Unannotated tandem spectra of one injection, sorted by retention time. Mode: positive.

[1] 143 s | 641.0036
strong (>30%): 602.019 641.004
medium (5-30%): 168.063 308.988 373.963 441.511 539.998 558.009 562.034 582.027 603.029 616.461 617.968 622.019

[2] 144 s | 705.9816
strong (>30%): 644.012 705.989
medium (5-30%): 393.976 504.982 562.010 582.396 602.018 622.028 643.871 644.980 645.013 646.006
weak (<5%): 398.022 641.012

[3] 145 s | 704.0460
strong (>30%): 644.010
medium (5-30%): 259.037 308.817 331.002 337.900 457.938 469.493 525.407 562.004 563.038 602.020 622.038 645.014 659.168

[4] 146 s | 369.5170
strong (>30%): 135.120 143.052 157.004 160.959 190.033 247.930 288.682 308.704 309.998 316.944 348.009 355.955 358.002 360.009

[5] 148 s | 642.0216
strong (>30%): 602.021
medium (5-30%): 204.979 229.928 247.931 424.877 455.984 521.993 562.006 582.010 593.920 599.963 601.921 603.027 637.984

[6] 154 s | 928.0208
strong (>30%): 307.002 644.009
medium (5-30%): 303.350 306.962 308.997 358.995 462.852 625.006 645.002 697.884 735.793 738.874 742.052 801.884

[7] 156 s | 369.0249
strong (>30%): 120.981 135.123 247.933 271.930 328.777 329.006 349.002 358.008
medium (5-30%): 187.027 243.213 245.909 276.982 330.000 360.025

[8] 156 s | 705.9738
strong (>30%): 644.005 705.982
medium (5-30%): 147.034 326.902 339.888 368.900 514.993 520.692 540.005 582.018 602.023 602.236 623.051 645.014

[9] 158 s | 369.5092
strong (>30%): 229.922 245.935 246.921 247.932 254.929 267.978 288.983 313.317 338.017 348.957 349.011 350.006 357.999 360.028

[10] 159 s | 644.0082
strong (>30%): 641.004 644.011
medium (5-30%): 285.954 602.022 641.494
weak (<5%): 245.935 408.989 411.036 455.993 521.994 582.014 637.969 641.580 641.964

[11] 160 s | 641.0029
strong (>30%): 602.025 641.006
medium (5-30%): 308.704 332.941 372.983 417.974 437.839 478.004 518.004 562.009 572.801 582.000 601.965 622.029

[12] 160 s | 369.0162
strong (>30%): 95.084 178.933 194.978 212.942 245.932 247.933 257.166 296.994 333.947 338.007 339.228 340.236 348.007 364.236

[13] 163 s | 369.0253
strong (>30%): 166.005 212.929 227.930 229.924 243.937 247.922 285.948 290.936 309.001 311.959 329.705 348.002 349.006 367.012

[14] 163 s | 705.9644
strong (>30%): 644.013
medium (5-30%): 163.034 245.940 246.862 352.024 380.919 450.818 508.966 602.028 611.404 622.030 636.829 645.006 659.869

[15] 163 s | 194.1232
strong (>30%): 89.058 119.000 133.029 133.100 135.041 141.959 170.971 183.043 190.994

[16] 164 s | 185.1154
strong (>30%): 185.116
medium (5-30%): 84.959 111.083 116.001 117.981 123.118 133.957 143.961 162.013 166.016 176.999 181.015 181.118 181.987

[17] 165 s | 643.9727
strong (>30%): 602.027 641.007
medium (5-30%): 165.941 170.966 247.941 253.946 456.999 518.007 551.303 562.012 582.011 603.042 640.941 641.505

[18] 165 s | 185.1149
strong (>30%): 185.116
medium (5-30%): 84.957 89.957 95.016 96.958 98.058 125.067 127.089 142.979 143.957 144.073 145.931 163.000 181.016

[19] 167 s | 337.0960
strong (>30%): 168.047 205.863 221.035 235.004 240.938 267.919 279.174 281.000 292.872 295.721 306.055 331.222 335.140 335.190

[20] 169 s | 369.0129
strong (>30%): 95.084 229.922 247.938 306.954 339.000 348.012 348.727 349.013 358.019 369.008
medium (5-30%): 200.982 327.905 348.680 360.009

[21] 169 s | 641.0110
strong (>30%): 602.027 641.008
medium (5-30%): 265.963 308.945 317.981 414.970 499.995 538.009 562.018 582.014 597.964 601.976 603.027 622.040

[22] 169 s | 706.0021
strong (>30%): 644.014
medium (5-30%): 87.056 247.936 328.768 348.913 407.928 443.942 562.844 577.485 602.032 622.029 643.955 645.032 705.996

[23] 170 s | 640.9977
strong (>30%): 602.024 641.004
medium (5-30%): 371.970 517.998 562.009 603.050
weak (<5%): 198.947 204.969 521.987 522.961 542.004 601.762 605.461 630.999

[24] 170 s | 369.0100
strong (>30%): 170.965 220.099 229.923 245.934 247.933 249.093 253.939 307.970 331.951 337.992 338.719 339.738 349.005 353.955

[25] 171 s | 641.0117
strong (>30%): 602.023
medium (5-30%): 175.806 294.941 371.965 391.973 415.183 435.979 450.797 485.889 538.011 540.008 582.004 617.974 622.040

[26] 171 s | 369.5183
strong (>30%): 200.968 229.924 243.942 245.912 245.934 247.932 272.937 297.988 311.934 329.002 348.710 349.005 353.951 360.009

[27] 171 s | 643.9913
strong (>30%): 602.025 641.005 641.505
medium (5-30%): 185.949 365.146 435.980 479.125 479.978 518.001 541.543 582.005 583.009 585.091 642.009

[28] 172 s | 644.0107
strong (>30%): 641.007 644.009
medium (5-30%): 602.026 641.510
weak (<5%): 232.936 475.989 540.014 582.005 603.030 617.984 622.032 623.011 641.230 642.001

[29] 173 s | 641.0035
strong (>30%): 602.022 641.003
medium (5-30%): 246.979 248.921 352.021 393.964 435.987 529.919 537.990 579.091 582.021 623.033
weak (<5%): 346.797 517.995

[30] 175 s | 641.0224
strong (>30%): 602.019
medium (5-30%): 156.996 385.014 393.967 455.983 477.992 491.089 517.996 542.999 562.014 577.418 581.996 582.016 601.867

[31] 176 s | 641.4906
strong (>30%): 602.029 603.026
medium (5-30%): 320.006 373.965 386.940 387.471 393.973 455.988 521.994 541.929 582.024 617.532 622.031 637.959

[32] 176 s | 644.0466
strong (>30%): 602.023 640.998 641.497
medium (5-30%): 183.959 246.999 287.951 348.004 419.907 519.011 522.029 582.016 603.027 617.971 622.030

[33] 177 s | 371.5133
strong (>30%): 229.927 243.941 247.935 271.926 297.992 307.994 308.728 339.009 348.727 349.004 353.962 358.011 359.004 360.012

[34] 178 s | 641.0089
strong (>30%): 602.023 641.001
medium (5-30%): 244.923 287.949 336.946 519.998 542.000 582.033 637.975
weak (<5%): 280.956 331.956 359.145 425.915 608.800

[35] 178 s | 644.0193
strong (>30%): 602.027 641.002 644.012
medium (5-30%): 582.022 641.512
weak (<5%): 189.058 219.778 290.920 339.240 562.013 603.020 640.732 640.932 642.013

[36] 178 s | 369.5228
strong (>30%): 144.925 247.937 270.916 297.991 306.991 307.961 310.380 339.005 348.710 349.010 350.015 355.954 359.020 360.014

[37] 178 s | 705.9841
strong (>30%): 644.009 705.989
medium (5-30%): 84.909 376.840 414.052 470.999 582.011 602.021 603.072 622.024 632.087 644.265 645.007 646.012

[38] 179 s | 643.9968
strong (>30%): 602.030 641.008 641.513
medium (5-30%): 268.986 328.008 393.970 455.990 541.899 541.993 563.007 582.003 603.004 617.957 637.964

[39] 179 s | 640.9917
strong (>30%): 602.024 641.000
medium (5-30%): 122.005 247.932 248.978 363.804 455.993 542.006 562.001 593.293 603.032 604.034 611.916 616.021

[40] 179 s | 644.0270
strong (>30%): 602.026 641.004
medium (5-30%): 245.941 373.968 393.971 416.984 435.971 518.007 540.009 603.014 622.027 637.973 641.513 642.009

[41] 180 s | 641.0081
strong (>30%): 602.025 641.006
medium (5-30%): 243.940 353.952 417.970 496.902 517.986 521.980 536.859 579.950 582.016 597.955 603.028 619.959

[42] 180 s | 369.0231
strong (>30%): 185.949 195.900 201.783 245.937 247.934 285.950 297.989 329.956 338.991 339.219 349.007 350.008 356.899 358.007

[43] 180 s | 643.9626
strong (>30%): 602.020 641.005
medium (5-30%): 125.988 311.954 359.212 453.922 522.005 562.018 582.016 603.019 637.979 641.500 642.006 642.439

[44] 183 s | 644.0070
strong (>30%): 644.009
medium (5-30%): 602.021 641.008
weak (<5%): 246.915 518.000 540.003 561.412 592.992 604.915 617.962 622.024 639.980 640.910 641.500

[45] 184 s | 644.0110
strong (>30%): 644.008
medium (5-30%): 602.024 641.003 641.508
weak (<5%): 414.973 540.013 542.034 562.000 582.010 603.024 622.024 639.993 642.012 642.505

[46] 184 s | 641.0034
strong (>30%): 602.021 641.001
medium (5-30%): 209.008 350.943 393.979 415.985 455.991 472.083 475.997 520.001 529.101 562.007 582.008 603.022

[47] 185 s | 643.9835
strong (>30%): 602.026 641.003 641.499
medium (5-30%): 329.964 395.972 423.013 455.989 518.005 542.005 582.011 601.970 622.023 640.602 642.011

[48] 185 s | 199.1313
strong (>30%): 199.131
medium (5-30%): 107.049 117.074 125.003 131.965 155.977 158.001 168.963 170.968 176.018 176.983 184.179 193.007 195.993

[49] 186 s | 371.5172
strong (>30%): 247.933 307.989 338.995 349.004 358.008 360.009
medium (5-30%): 120.977 203.011 232.926 254.926 269.941 289.951 330.782 348.003

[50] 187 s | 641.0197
strong (>30%): 582.018 602.021
medium (5-30%): 239.958 246.918 288.941 453.999 479.986 537.892 538.005 540.001 586.950 603.030 622.036 637.978

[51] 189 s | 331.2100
strong (>30%): 331.212
medium (5-30%): 148.123 149.060 171.029 199.133 243.015 249.882 272.083 283.979 287.011 304.989 307.961 309.991 329.201

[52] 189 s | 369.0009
strong (>30%): 129.052 231.062 267.947 268.939 297.724 317.960 329.797 338.700 338.980 339.212 348.007 348.992 350.732 359.240

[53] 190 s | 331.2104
strong (>30%): 331.207
medium (5-30%): 129.102 181.128 206.013 219.903 219.946 221.920 241.916 253.031 289.086 302.064 304.996 319.312 329.210

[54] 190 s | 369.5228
strong (>30%): 112.002 121.096 212.913 245.936 247.937 254.924 308.996 336.244 339.010 340.951 341.304 343.370 348.004 348.423

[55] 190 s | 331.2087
strong (>30%): 331.209
medium (5-30%): 263.087 329.197
weak (<5%): 147.068 212.916 218.969 223.051 261.911 265.019 276.992 277.308 283.059 303.133 329.132

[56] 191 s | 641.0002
strong (>30%): 641.004
medium (5-30%): 246.922 247.932 339.222 517.995 519.996 521.991 542.015 582.019 602.020 622.023 622.063
weak (<5%): 601.863 637.976

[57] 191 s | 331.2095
strong (>30%): 331.212
medium (5-30%): 149.062 193.055 197.112 224.200 256.047 259.922 267.920 281.088 329.193
weak (<5%): 192.013 212.914 247.079 329.011

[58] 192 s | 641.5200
strong (>30%): 602.024
medium (5-30%): 124.002 204.971 285.951 309.953 437.969 499.998 549.685 562.865 582.018 603.020 603.062 632.834 637.975

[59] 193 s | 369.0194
strong (>30%): 159.001 181.964 234.919 245.939 247.937 327.996 337.998 338.740 344.777 349.013 358.015 364.900
medium (5-30%): 101.058 338.964

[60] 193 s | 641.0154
strong (>30%): 602.022 641.009
medium (5-30%): 126.023 230.986 264.992 274.938 288.934 389.001 455.996 513.900 540.009 577.967 582.010 631.061

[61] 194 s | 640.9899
strong (>30%): 602.025
medium (5-30%): 83.983 204.972 244.925 252.930 267.984 289.688 368.948 376.986 479.985 499.989 518.003 582.014 622.039

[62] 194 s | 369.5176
strong (>30%): 123.124 158.963 202.828 213.006 228.791 247.935 297.994 299.996 313.947 339.007 348.013 349.007 351.011 360.011

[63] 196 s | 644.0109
strong (>30%): 641.006 644.013
medium (5-30%): 248.912 333.066 334.073 335.061 455.980 561.996 602.031 603.028 622.015 641.506
weak (<5%): 158.141 601.959

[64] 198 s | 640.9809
strong (>30%): 333.063 518.008 602.026 603.026
medium (5-30%): 207.941 247.936 258.047 269.934 285.102 334.054 456.002 583.009 617.964 637.976

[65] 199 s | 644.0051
strong (>30%): 644.011
medium (5-30%): 602.018 641.003 641.505
weak (<5%): 169.069 331.216 393.967 534.930 538.012 562.010 603.011 631.518 637.990 642.009

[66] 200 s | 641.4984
strong (>30%): 562.019 602.026 637.977 641.504
medium (5-30%): 207.020 247.935 535.185 563.028 582.007 591.973 617.970 622.021 631.186 637.932

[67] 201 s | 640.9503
strong (>30%): 602.019
medium (5-30%): 227.916 234.072 265.945 300.276 308.735 309.958 330.954 401.976 543.014 582.016 603.020 620.445 622.029

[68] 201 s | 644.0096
strong (>30%): 644.012
medium (5-30%): 602.024 641.005 641.502
weak (<5%): 246.923 269.937 518.003 518.872 551.942 562.010 582.019 602.851 603.027 625.940

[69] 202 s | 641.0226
strong (>30%): 602.019
medium (5-30%): 210.919 228.973 286.939 311.949 319.833 356.930 393.978 437.414 541.998 562.014 582.016 603.036 622.047

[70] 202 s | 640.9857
strong (>30%): 602.017 603.025
medium (5-30%): 119.998 185.967 254.933 269.994 309.960 538.031 542.012 557.896 570.017 597.950 619.957 622.059

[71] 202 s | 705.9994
strong (>30%): 644.008 645.020
medium (5-30%): 84.961 331.971 353.059 357.868 411.931 486.532 536.106 613.114 614.472 622.044 643.867 705.992

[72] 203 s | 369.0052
strong (>30%): 120.975 210.920 241.913 289.950 314.951 329.308 339.001 339.223 347.995 349.001 355.955 358.010 360.004 367.180

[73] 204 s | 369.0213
strong (>30%): 100.972 229.920 247.889 247.937 248.918 306.742 337.962 339.004 339.222 342.945 348.652 348.704 349.003 360.001

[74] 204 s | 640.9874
strong (>30%): 602.025
medium (5-30%): 138.910 225.973 373.962 466.180 518.012 541.982 548.881 601.867 603.041 618.908 622.037 628.487 628.807

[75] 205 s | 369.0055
strong (>30%): 207.100 254.930 277.094 306.892 308.991 339.000 348.006 348.739 349.005 350.004 350.435 351.005 358.012 360.015

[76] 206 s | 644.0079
strong (>30%): 644.009
medium (5-30%): 540.024 602.023 622.030 641.008 641.503
weak (<5%): 162.019 248.980 317.907 328.823 365.131 390.338 460.994 547.170

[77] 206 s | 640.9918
strong (>30%): 602.021
medium (5-30%): 189.165 328.001 361.895 468.713 497.000 498.002 529.105 570.839 582.010 601.868 603.026 617.964 622.028

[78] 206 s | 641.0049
strong (>30%): 640.998
medium (5-30%): 182.967 501.982 518.020 582.021 602.019
weak (<5%): 245.931 266.929 290.010 353.962 376.999 521.999 604.024 617.974

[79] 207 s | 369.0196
strong (>30%): 229.916 243.931 247.934 271.928 276.983 313.949 318.698 329.721 329.958 348.008 348.983 349.010 359.011 367.238

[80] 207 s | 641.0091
strong (>30%): 602.017
medium (5-30%): 186.128 253.934 331.960 333.992 489.924 518.003 528.964 535.941 560.016 562.008 582.019 617.686 636.862

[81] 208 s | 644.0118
strong (>30%): 644.010
medium (5-30%): 518.008 582.029 602.026 641.003 641.512
weak (<5%): 270.964 363.821 390.990 416.875 540.008 606.615 622.031 640.787

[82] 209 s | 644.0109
strong (>30%): 641.006 644.013
medium (5-30%): 370.966 519.995 562.019 569.318 582.027 602.021 641.523
weak (<5%): 397.966 466.562 478.127 603.021 641.399

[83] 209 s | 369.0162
strong (>30%): 138.992 204.976 206.972 212.919 247.934 308.990 328.735 328.989 337.004 348.005 349.004 358.009 360.013 369.020

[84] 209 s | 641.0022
strong (>30%): 602.021 641.003
medium (5-30%): 185.934 191.884 246.924 330.945 373.965 393.967 485.593 518.000 542.009 562.018 582.011 619.958

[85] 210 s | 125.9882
strong (>30%): 84.959
medium (5-30%): 102.975 120.979

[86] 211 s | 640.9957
strong (>30%): 582.010 602.026
medium (5-30%): 189.965 246.920 247.929 254.923 260.977 276.941 288.990 493.953 518.019 562.392 601.974 603.039

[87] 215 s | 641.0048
strong (>30%): 602.024 641.004
medium (5-30%): 212.918 228.978 267.940 286.999 305.958 441.748 540.005 555.024 582.011 603.027 626.460 638.003

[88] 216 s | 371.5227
strong (>30%): 246.922 271.930 337.997 339.006 339.146 340.019 341.041 349.000 355.952 358.016 360.011 369.021
medium (5-30%): 247.931 330.007

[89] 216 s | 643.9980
strong (>30%): 602.015 641.009 641.502
medium (5-30%): 154.994 308.955 369.946 518.000 528.811 542.000 544.029 582.014 598.007 603.027 642.003

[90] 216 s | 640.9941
strong (>30%): 602.028
medium (5-30%): 228.912 271.928 313.012 316.941 322.070 331.952 493.938 522.005 540.001 562.007 603.026 617.979 637.964

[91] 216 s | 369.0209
strong (>30%): 209.969 246.920 247.936 248.978 254.922 297.963 311.942 313.945 317.686 328.720 349.010 350.986 357.421 360.012

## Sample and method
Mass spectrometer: impact
Run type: standard
Method: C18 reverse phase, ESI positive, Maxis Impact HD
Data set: Malawi Legume Study
Repository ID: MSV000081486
